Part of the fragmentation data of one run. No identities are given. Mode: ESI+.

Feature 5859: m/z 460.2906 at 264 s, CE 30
119.0850,100
88.1121,74
102.1282,30
76.9810,27

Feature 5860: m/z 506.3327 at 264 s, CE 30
88.1123,100
157.4234,29
97.1462,27

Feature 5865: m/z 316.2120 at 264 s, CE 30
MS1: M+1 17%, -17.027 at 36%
316.2141,100
88.1116,45
111.0437,39
72.8219,37
54.5595,34
55.1881,32
58.7346,32
62.8388,31
231.6161,30

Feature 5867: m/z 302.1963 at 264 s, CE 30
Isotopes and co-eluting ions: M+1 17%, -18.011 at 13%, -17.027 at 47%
122.3693,100
170.1216,98
100.6956,93
255.9542,93
187.5907,91

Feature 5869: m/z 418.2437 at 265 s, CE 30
88.1121,100
59.0605,69
55.0544,58
138.0535,53
74.0968,52
220.1171,51
101.0590,48
300.7808,48

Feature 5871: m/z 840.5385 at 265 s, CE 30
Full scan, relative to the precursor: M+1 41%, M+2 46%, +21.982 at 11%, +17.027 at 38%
184.0732,100
840.5405,3

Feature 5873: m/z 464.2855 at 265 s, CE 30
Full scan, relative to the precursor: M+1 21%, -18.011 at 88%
123.0805,100
88.1118,86
102.2597,73
59.7707,63

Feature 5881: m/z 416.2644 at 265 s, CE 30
88.1123,100
119.0857,69
55.0421,31
158.0552,31
406.2421,31
53.9041,30
52.9596,29

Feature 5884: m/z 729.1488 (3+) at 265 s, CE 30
184.0731,100
729.1484,71
1001.6394,16
202.1080,15
476.3174,14
476.8190,12
485.2868,12
1151.7408,12
617.9066,12
1001.1407,11
1002.1383,11
618.4052,8
1152.7351,7
334.7307,7
868.5522,7
467.3447,6
184.1701,6
517.3587,6
375.7671,6
606.1945,6
658.9513,6
628.7416,5
768.4650,5
850.5538,5
759.5056,4
192.7784,4
567.3579,4
185.0777,4

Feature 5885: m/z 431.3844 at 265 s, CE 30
88.1120,100
59.0602,98
99.0440,51
56.2502,49

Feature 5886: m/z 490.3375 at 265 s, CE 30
88.1121,100
59.0605,50
197.8743,35
123.0811,29

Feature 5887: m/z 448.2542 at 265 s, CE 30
88.1118,100
99.0436,30
287.8987,20
321.2283,20

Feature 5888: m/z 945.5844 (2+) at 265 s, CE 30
945.5826,100
216.1233,86
298.2008,31
202.1077,26
260.1501,26
285.1827,25
413.7574,20
697.4435,20
499.3054,18
166.1594,18
1026.6155,17
1593.9685,15
596.3903,14
555.3461,14
696.9395,14
555.8488,13
738.4746,13
284.1853,13
839.0280,13
1592.9406,11
1310.7888,11
1594.9526,11
737.9734,11
838.5251,11
217.1275,10
367.2601,10
1309.7767,9
306.6959,9

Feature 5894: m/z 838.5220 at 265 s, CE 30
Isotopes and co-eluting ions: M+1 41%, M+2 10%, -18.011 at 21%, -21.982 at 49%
184.0732,100
838.5255,5
185.0772,4

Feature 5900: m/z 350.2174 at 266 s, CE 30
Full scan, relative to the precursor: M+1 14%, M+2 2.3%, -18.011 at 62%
101.0595,100
268.1562,73
61.9017,68
79.8925,68
129.0866,65

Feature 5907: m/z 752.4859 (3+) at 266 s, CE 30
184.0733,100
752.4872,16
184.0519,4
1532.0560,3

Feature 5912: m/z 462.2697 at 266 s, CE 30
88.1123,100
97.0647,61
102.1277,58
402.7693,36
91.8734,35

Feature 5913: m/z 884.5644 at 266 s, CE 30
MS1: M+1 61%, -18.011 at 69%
184.0732,100
884.5649,5
838.5266,5
701.4758,3

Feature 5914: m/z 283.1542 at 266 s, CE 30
150.6009,100
182.0145,99
54.6460,98
109.9314,95

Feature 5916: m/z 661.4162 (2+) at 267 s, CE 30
184.0727,100
661.4194,60
216.1230,48
258.1700,47
533.3271,45
202.1070,34
520.4133,33
554.8632,29
533.8372,26
485.2827,24
426.2693,24
312.4463,23
284.6828,23
391.7516,21
656.4238,20

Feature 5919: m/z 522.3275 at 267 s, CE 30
447.1634,100
68.4813,98
78.8686,95
97.0643,92
60.7731,89

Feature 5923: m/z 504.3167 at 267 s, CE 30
123.0807,100
88.1124,93
95.0847,65
325.0410,57
405.1414,51
318.9074,49
317.1625,48

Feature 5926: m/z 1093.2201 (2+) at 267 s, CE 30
1093.2172,100
385.2699,18
202.1073,10
668.4443,9
166.1587,8
285.1803,8
1718.0707,7
942.6238,7
2002.2670,7
467.3485,6
2001.1906,6
485.2843,6
801.0304,6
1719.1364,6
658.9512,6
942.1231,6
1434.9067,6
284.1834,6
901.0815,5
567.3665,5
302.1969,5
800.5366,5
951.6268,5
902.0880,4
901.5834,4
2003.2659,4
184.1702,4
850.5398,4

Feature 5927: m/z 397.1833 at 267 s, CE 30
123.1170,100
66.3747,78
87.2861,78
52.2456,76
56.3619,72
56.8311,69

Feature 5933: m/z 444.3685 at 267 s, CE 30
88.1123,100
59.0603,62
57.9136,38
294.8777,35
142.1294,35
55.9347,34
60.9865,33
168.1196,32

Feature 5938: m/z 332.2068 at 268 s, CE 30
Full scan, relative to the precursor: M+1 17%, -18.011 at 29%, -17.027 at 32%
88.1120,100
169.0842,89
176.0199,51
193.0907,51
203.1583,49

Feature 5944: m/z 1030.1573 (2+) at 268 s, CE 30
1030.1610,100
184.1701,32
285.1812,22
216.1242,19
202.1076,17
184.0739,14
823.0561,12
524.5914,12
166.1599,12
298.1990,11
465.1715,9

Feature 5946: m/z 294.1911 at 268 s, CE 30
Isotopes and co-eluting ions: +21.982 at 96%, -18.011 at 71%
103.4617,100
52.2760,96

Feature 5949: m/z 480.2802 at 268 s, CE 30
88.1123,100
58.0652,98
442.6939,60
221.8802,51

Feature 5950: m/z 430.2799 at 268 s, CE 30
88.1121,100
123.1167,40
314.9915,32
395.7219,32
59.0599,29

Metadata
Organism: Caenorhabditis elegans
MS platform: Thermo Orbitrap ID-X Tribrid
Medium: NGM plates with OP50, 51 mM NaCl
Time: day 1 adult
Material: whole worms (day 1 adults)
Method: positive mode lipidomics, C18
Genotype: osm-8(dr170) mutant
This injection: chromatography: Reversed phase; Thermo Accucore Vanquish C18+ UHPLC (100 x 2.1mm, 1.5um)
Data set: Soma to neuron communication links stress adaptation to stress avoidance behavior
